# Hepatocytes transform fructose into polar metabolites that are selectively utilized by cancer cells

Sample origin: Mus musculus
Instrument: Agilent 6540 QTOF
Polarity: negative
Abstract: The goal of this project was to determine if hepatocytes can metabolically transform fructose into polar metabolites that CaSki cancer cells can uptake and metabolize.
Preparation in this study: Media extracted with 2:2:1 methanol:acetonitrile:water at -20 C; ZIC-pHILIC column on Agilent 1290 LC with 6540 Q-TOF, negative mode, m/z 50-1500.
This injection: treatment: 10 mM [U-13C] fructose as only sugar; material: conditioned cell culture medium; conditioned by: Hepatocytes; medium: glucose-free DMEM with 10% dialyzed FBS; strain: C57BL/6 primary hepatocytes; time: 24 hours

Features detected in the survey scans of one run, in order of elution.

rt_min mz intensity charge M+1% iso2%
14.84 501.156 6.7e2 - - -
14.86 171.001 6.8e2 - - -
14.86 614.937 6.0e2 - - -
14.86 220.922 5.9e2 - - -
14.87 329.032 1.1e3 - - -
14.87 936.879 5.9e2 - - -
14.89 372.904 1.3e3 - - -
14.91 726.810 1.2e3 - - -
14.91 114.936 6.4e2 - - -
14.92 115.005 1.2e3 - - -
14.92 107.936 8.3e2 - - -
14.92 528.892 7.1e2 - - -
14.94 490.969 1.4e3 - - -
14.94 579.799 7.4e2 - - -
14.94 186.990 6.2e2 - - -
14.96 351.072 1.5e3 - - -
14.96 352.940 1.2e3 - - -
14.96 140.986 9.0e2 - - -
14.96 488.969 6.8e2 - - -
14.96 358.912 6.0e2 - - -
14.96 902.772 5.9e2 - - -
14.97 430.290 1.2e3 - - -
14.97 150.998 8.5e2 - - -
14.99 288.909 8.5e2 - - -
14.99 245.880 7.9e2 - - -
14.99 374.883 7.8e2 - - -
14.99 210.989 6.8e2 - - -
14.99 340.993 6.3e2 - - -
14.99 269.000 6.3e2 - - -
14.99 612.766 6.1e2 - - -
15.01 222.997 6.3e2 - - -
15.01 166.985 5.7e2 - - -
15.02 351.930 1.3e3 - - -
15.02 372.968 6.4e2 - - -
15.04 178.012 7.6e2 - - -
15.04 254.991 5.7e2 - - -
15.06 346.816 1.0e3 - - -
15.06 726.808 9.3e2 - - -
15.06 98.966 6.0e2 - - -
15.06 527.902 5.7e2 - - -
15.07 173.006 8.0e2 - - -
15.07 240.999 7.8e2 - - -
15.07 294.182 6.0e2 - - -
15.11 253.002 1.9e3 - - -
15.12 196.943 1.5e3 - - -
15.12 185.079 6.0e2 - - -
15.14 166.057 1.7e3 - - -
15.14 212.979 6.5e2 - - -
15.16 104.001 5.8e2 - - -
15.19 351.815 8.1e2 - - -
15.19 1024.920 6.6e2 - - -
15.19 348.874 6.1e2 - - -
15.22 283.271 1.0e3 - - -
15.26 128.040 7.9e2 - - -
15.26 272.982 7.7e2 - - -
15.26 185.084 6.3e2 - - -
15.26 120.997 5.8e2 - - -
15.27 280.991 1.3e3 - - -
15.27 294.187 5.7e2 - - -
15.29 193.028 1.6e3 - - -
15.29 173.009 8.7e2 - - -
15.29 223.001 5.9e2 - - -
15.31 178.009 6.2e2 - - -
15.32 193.024 1.7e3 - - -
15.32 119.000 8.5e2 - - -
15.32 171.000 5.9e2 - - -
15.32 270.985 5.8e2 - - -
15.34 444.981 9.8e2 - - -
15.36 282.987 8.1e2 - - -
15.37 111.009 1.3e3 - - -
15.37 105.938 1.2e3 - - -
15.37 212.977 6.3e2 - - -
15.41 234.932 1.4e3 - - -
15.42 252.938 9.1e2 - - -
15.44 282.992 6.9e2 - - -
15.46 579.801 6.1e2 - - -
15.47 117.956 7.0e2 - - -
15.47 128.036 6.8e2 - - -
15.47 114.937 6.5e2 - - -
15.47 348.873 6.4e2 - - -
15.49 324.982 1.8e3 - - -
15.49 350.318 1.2e3 - - -
15.49 283.266 7.8e2 - - -
15.49 180.990 6.8e2 - - -
15.51 494.971 6.2e2 - - -
15.52 240.997 1.1e3 - - -
15.54 112.939 1.4e3 - - -
15.54 351.928 1.1e3 - - -
15.54 550.838 9.2e2 - - -
15.54 117.017 8.9e2 - - -
15.54 284.993 6.5e2 - - -
15.56 703.643 6.9e2 - - -
15.57 392.881 1.7e3 - - -
15.57 328.909 1.3e3 - - -
15.57 193.024 1.2e3 - - -
15.57 444.979 1.0e3 - - -
15.57 147.032 8.2e2 - - -
15.57 703.635 7.6e2 - - -
15.59 388.974 1.2e3 - - -
15.59 280.992 1.1e3 - - -
